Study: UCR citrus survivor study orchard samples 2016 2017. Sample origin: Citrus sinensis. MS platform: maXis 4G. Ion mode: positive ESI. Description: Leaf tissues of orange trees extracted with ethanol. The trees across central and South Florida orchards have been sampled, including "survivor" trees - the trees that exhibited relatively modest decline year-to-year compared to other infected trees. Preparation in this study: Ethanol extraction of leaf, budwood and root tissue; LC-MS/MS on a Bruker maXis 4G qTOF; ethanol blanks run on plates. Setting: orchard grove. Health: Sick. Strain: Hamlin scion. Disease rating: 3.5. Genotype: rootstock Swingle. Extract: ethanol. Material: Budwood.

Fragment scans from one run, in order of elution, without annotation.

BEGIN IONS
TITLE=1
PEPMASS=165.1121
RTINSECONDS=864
84.043 6
106.063 8
109.064 5
110.083 6
123.098 6
124.087 41
125.083 18
135.091 6
138.093 4
148.083 18
148.112 5
149.087 7
163.097 5
165.114 100
END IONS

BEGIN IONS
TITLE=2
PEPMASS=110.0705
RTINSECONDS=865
88.005 10
96.007 9
97.007 32
98.008 8
100.014 11
106.015 13
110.068 100
END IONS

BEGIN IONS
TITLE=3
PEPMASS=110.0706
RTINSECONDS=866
78.998 5
88.004 5
97.009 11
106.012 17
110.070 100
END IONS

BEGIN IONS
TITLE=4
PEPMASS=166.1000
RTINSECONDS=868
80.951 10
108.081 8
123.082 10
124.084 28
136.100 8
138.082 6
139.106 9
147.945 7
148.084 26
166.103 100
END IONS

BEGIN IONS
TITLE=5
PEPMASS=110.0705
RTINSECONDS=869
88.004 5
96.994 2
97.010 4
100.011 4
106.013 10
107.015 4
110.070 100
END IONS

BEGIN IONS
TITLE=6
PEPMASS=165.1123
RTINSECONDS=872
81.049 16
82.046 8
110.080 13
123.057 6
124.087 14
125.083 20
125.107 7
136.094 6
137.082 4
140.987 6
147.096 13
148.084 19
149.070 5
165.110 100
END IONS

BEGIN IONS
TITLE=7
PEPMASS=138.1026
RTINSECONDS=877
121.075 4
138.103 100
END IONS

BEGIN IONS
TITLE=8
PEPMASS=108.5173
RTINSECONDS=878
93.046 100
94.945 87
END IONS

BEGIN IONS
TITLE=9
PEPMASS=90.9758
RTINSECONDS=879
79.019 38
88.006 100
END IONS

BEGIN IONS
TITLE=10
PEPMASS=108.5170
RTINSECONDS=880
87.005 22
88.008 6
89.009 8
95.009 6
96.009 42
97.010 22
98.014 100
99.013 4
100.022 4
102.012 5
105.012 3
106.021 11
END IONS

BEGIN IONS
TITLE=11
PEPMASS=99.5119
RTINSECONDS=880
74.938 3
79.000 3
88.003 39
89.002 9
95.037 2
96.006 4
97.009 100
98.006 14
END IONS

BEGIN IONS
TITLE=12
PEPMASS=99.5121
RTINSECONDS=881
79.001 2
87.003 9
88.004 29
88.024 7
89.002 5
90.947 2
92.005 2
96.009 13
96.853 3
97.010 100
98.005 8
END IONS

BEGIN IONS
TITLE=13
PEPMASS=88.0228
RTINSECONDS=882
74.935 100
86.007 95
88.024 68
END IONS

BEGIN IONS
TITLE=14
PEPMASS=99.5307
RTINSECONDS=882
77.999 9
79.019 12
82.925 4
86.958 3
87.003 45
87.983 4
88.004 32
88.021 9
90.948 8
96.010 9
97.010 100
97.026 17
97.992 4
98.008 23
END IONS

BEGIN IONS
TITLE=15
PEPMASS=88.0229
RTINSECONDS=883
77.993 72
86.005 100
END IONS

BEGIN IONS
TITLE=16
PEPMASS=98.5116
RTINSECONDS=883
86.006 9
87.004 100
88.011 6
89.003 5
90.007 6
92.950 4
95.012 9
95.031 4
96.009 98
97.009 21
END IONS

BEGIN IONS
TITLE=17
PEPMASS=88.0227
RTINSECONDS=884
77.997 100
83.113 53
86.005 74
END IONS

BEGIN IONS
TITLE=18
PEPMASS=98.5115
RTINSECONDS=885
77.999 17
86.005 3
87.004 100
88.005 4
88.023 5
88.904 3
90.947 2
93.002 2
95.009 3
95.984 2
96.009 92
97.010 13
END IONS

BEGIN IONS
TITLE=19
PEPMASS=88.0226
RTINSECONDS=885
78.000 73
86.005 100
END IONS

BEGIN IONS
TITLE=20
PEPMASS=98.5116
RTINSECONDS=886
77.999 7
87.003 100
88.003 2
90.946 7
96.009 73
97.009 7
END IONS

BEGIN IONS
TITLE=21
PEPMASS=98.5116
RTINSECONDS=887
77.998 5
87.004 99
88.953 2
89.945 2
90.949 4
95.012 7
96.009 100
97.009 6
END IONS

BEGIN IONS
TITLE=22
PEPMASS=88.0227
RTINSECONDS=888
77.999 100
80.914 13
86.005 99
END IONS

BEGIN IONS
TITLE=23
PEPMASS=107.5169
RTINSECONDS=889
78.000 19
86.007 100
86.093 23
88.950 12
90.949 24
94.991 14
95.010 98
96.006 18
97.010 30
97.953 14
98.947 31
100.032 19
106.015 16
END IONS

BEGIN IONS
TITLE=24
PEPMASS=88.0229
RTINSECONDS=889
77.998 44
86.004 100
END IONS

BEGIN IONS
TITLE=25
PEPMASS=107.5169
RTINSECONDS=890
78.990 10
86.006 100
87.003 15
93.025 13
95.012 24
96.009 47
97.008 6
98.012 12
103.999 14
104.016 28
105.013 6
END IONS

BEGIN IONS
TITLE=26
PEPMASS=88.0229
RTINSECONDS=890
77.997 84
86.005 100
END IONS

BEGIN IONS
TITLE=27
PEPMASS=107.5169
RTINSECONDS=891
86.006 80
87.004 25
93.017 12
95.009 100
95.097 12
96.009 69
97.002 5
97.952 9
97.997 12
99.944 12
104.017 10
106.012 6
END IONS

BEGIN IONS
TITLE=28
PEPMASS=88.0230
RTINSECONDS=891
76.993 12
77.998 30
79.017 17
84.003 14
86.006 100
END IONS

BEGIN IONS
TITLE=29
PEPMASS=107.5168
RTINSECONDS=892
78.995 20
85.984 27
86.005 32
89.941 18
95.009 100
96.008 84
97.008 32
101.130 19
103.140 15
104.015 20
105.026 22
END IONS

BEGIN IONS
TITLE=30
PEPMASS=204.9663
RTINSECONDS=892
75.061 37
90.946 23
96.089 23
116.995 33
124.963 37
128.952 33
131.971 15
132.970 18
145.927 30
149.989 20
158.003 49
159.004 27
160.020 29
160.935 32
163.074 33
168.931 33
169.028 35
172.028 44
175.022 35
178.032 52
181.030 34
181.948 29
183.034 48
185.058 35
185.952 22
186.952 46
190.035 40
191.058 26
192.039 100
193.038 27
END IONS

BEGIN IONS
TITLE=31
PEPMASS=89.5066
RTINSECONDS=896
77.998 5
79.018 4
86.006 6
87.004 100
END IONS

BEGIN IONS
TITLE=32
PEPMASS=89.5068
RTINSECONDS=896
77.998 7
86.005 4
87.004 100
END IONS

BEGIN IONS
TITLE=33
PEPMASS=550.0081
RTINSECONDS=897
115.958 16
133.967 23
151.981 9
185.948 7
247.937 7
319.935 6
321.930 7
349.947 6
415.486 7
435.224 6
441.510 6
453.090 7
453.958 8
477.076 6
477.764 7
480.544 7
480.738 9
484.751 7
491.057 7
496.312 7
508.390 7
518.011 8
518.208 9
519.504 6
525.995 14
526.492 7
526.991 100
527.048 10
527.498 36
527.991 6
532.075 6
536.960 11
536.987 9
537.488 11
538.504 13
540.517 11
END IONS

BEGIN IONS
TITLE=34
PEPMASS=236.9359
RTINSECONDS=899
155.974 8
158.917 6
160.910 5
167.931 6
168.924 8
168.969 7
169.932 27
170.918 12
171.933 4
178.919 8
179.923 10
182.117 6
183.909 12
184.937 4
185.924 7
186.938 7
196.979 6
201.948 6
203.937 25
204.913 3
204.942 43
211.929 13
213.884 4
213.923 100
214.924 10
215.909 5
224.955 7
229.935 5
231.934 19
234.940 6
END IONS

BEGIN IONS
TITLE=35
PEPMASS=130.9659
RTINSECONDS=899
74.950 13
78.997 33
86.019 13
86.947 13
88.949 16
89.941 12
90.948 27
91.949 9
96.010 37
97.006 42
98.009 12
100.940 13
103.946 9
107.949 29
108.959 13
110.962 15
111.967 12
112.952 8
113.963 100
114.969 27
115.966 11
117.962 9
119.955 5
120.024 9
122.021 13
125.002 9
126.967 12
127.939 9
128.948 13
END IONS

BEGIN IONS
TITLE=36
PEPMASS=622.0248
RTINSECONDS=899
84.959 52
142.010 57
190.972 33
210.908 50
219.958 52
247.933 83
252.925 81
257.911 33
267.938 40
271.937 57
287.950 71
289.944 48
290.928 86
307.951 52
309.777 36
309.950 45
311.973 81
312.236 33
329.964 60
330.958 50
331.953 33
351.961 64
455.675 33
455.981 52
463.668 38
475.990 40
477.977 50
511.650 57
512.383 100
532.740 38
546.148 45
565.206 48
566.965 95
575.676 74
577.808 55
579.160 74
END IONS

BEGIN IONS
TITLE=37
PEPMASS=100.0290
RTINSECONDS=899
77.998 4
79.017 3
87.004 100
88.003 7
88.025 5
90.947 20
96.009 53
97.008 14
END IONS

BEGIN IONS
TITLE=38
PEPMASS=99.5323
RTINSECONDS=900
77.999 3
81.928 3
86.007 3
87.004 100
88.021 3
88.952 2
90.947 10
96.009 57
97.010 11
END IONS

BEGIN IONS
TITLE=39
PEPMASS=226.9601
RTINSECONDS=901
78.953 11
114.971 13
115.055 10
128.941 17
129.073 17
133.027 9
133.944 9
136.952 22
141.961 20
142.967 20
145.926 11
147.041 27
153.956 13
156.986 11
157.064 15
158.067 14
158.955 9
159.041 13
159.969 13
162.079 11
163.940 69
166.959 13
168.921 9
171.045 12
175.040 11
179.977 16
181.950 100
184.968 29
185.975 16
186.953 55
187.960 17
198.960 11
201.092 10
201.997 11
202.973 19
204.965 28
END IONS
